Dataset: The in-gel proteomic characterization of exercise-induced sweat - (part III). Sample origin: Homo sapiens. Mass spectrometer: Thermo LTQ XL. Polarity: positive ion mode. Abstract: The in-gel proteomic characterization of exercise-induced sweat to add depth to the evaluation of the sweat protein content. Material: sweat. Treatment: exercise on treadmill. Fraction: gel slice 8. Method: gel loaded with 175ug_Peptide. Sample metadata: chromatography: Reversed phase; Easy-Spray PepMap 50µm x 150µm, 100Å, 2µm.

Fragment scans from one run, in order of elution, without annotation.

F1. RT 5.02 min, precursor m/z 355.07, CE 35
267.06;100.0%
284.82;11.5%
336.80;33.5%
337.97;2.5%
339.11;5.3%
354.74;5.5%

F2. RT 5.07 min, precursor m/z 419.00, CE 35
325.05;3.0%
372.75;2.9%
374.81;3.6%
381.91;2.0%
382.94;4.2%
398.88;3.5%
399.83;2.4%
400.93;100.0%
401.83;5.0%
403.11;14.0%
418.76;6.0%

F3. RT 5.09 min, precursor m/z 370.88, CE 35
276.93;3.3%
282.25;4.1%
295.13;2.9%
301.04;2.6%
324.99;2.0%
326.91;3.2%
329.82;3.5%
333.03;3.6%
335.05;8.7%
342.67;2.1%
350.98;2.5%
352.04;28.4%
352.99;100.0%
354.03;7.2%
355.17;13.1%
370.84;12.4%

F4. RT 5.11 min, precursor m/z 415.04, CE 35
302.25;2.2%
320.82;3.5%
327.07;100.0%
329.96;2.4%
342.93;2.6%
344.44;6.2%
356.83;2.7%
368.92;5.1%
370.98;8.4%
371.85;3.0%
378.98;9.6%
386.94;2.6%
394.91;4.3%
396.77;89.9%
397.69;3.7%
399.08;5.4%
412.92;2.3%
415.00;11.5%

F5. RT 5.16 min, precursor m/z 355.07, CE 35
266.95;100.0%
284.89;12.4%
310.91;2.4%
336.88;30.6%
337.89;2.3%
339.11;3.6%
354.90;3.1%

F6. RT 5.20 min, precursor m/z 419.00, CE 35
324.94;3.1%
331.03;3.2%
348.99;2.6%
374.83;2.7%
382.87;3.9%
390.94;3.3%
400.89;100.0%
401.87;6.1%
403.05;10.7%
418.73;9.7%

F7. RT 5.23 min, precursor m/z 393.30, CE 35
281.05;2.2%
298.94;2.3%
321.89;3.2%
349.09;7.2%
350.89;3.9%
351.82;2.1%
354.85;4.7%
356.33;2.7%
357.19;3.3%
366.32;3.4%
372.87;2.7%
374.24;10.7%
374.87;100.0%
375.91;23.6%
393.00;16.1%

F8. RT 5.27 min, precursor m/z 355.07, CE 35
266.93;100.0%
284.95;14.2%
336.89;35.8%
337.90;2.5%
339.12;2.6%
354.81;4.9%

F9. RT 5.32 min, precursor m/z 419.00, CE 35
328.92;4.2%
329.99;2.3%
372.87;2.5%
374.83;4.1%
382.83;3.8%
399.01;2.6%
400.90;100.0%
401.91;5.5%
403.05;13.2%
418.77;7.9%

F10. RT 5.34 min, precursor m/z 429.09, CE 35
293.28;3.7%
334.86;4.7%
340.50;6.3%
341.10;74.5%
342.97;2.5%
355.04;2.6%
357.33;2.2%
358.39;9.2%
374.94;16.1%
383.10;3.1%
384.95;2.5%
386.88;2.4%
390.98;3.5%
392.95;7.8%
400.89;5.1%
408.47;3.9%
409.24;3.9%
410.74;100.0%
411.78;10.0%
419.00;2.5%
428.76;11.8%

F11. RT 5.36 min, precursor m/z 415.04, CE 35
320.94;5.1%
326.95;86.6%
344.45;5.0%
345.05;3.5%
357.15;2.0%
368.54;2.0%
370.69;6.2%
371.94;3.0%
373.93;2.5%
379.05;4.7%
383.10;2.5%
388.00;2.9%
394.96;4.5%
396.74;100.0%
397.66;8.8%
398.99;5.6%
414.77;12.9%

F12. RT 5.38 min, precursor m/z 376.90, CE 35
280.96;21.3%
298.77;5.2%
332.96;5.2%
334.93;2.5%
339.00;3.0%
340.91;4.5%
348.58;2.0%
356.75;8.2%
358.22;22.1%
358.92;100.0%
359.85;6.7%
376.81;12.2%
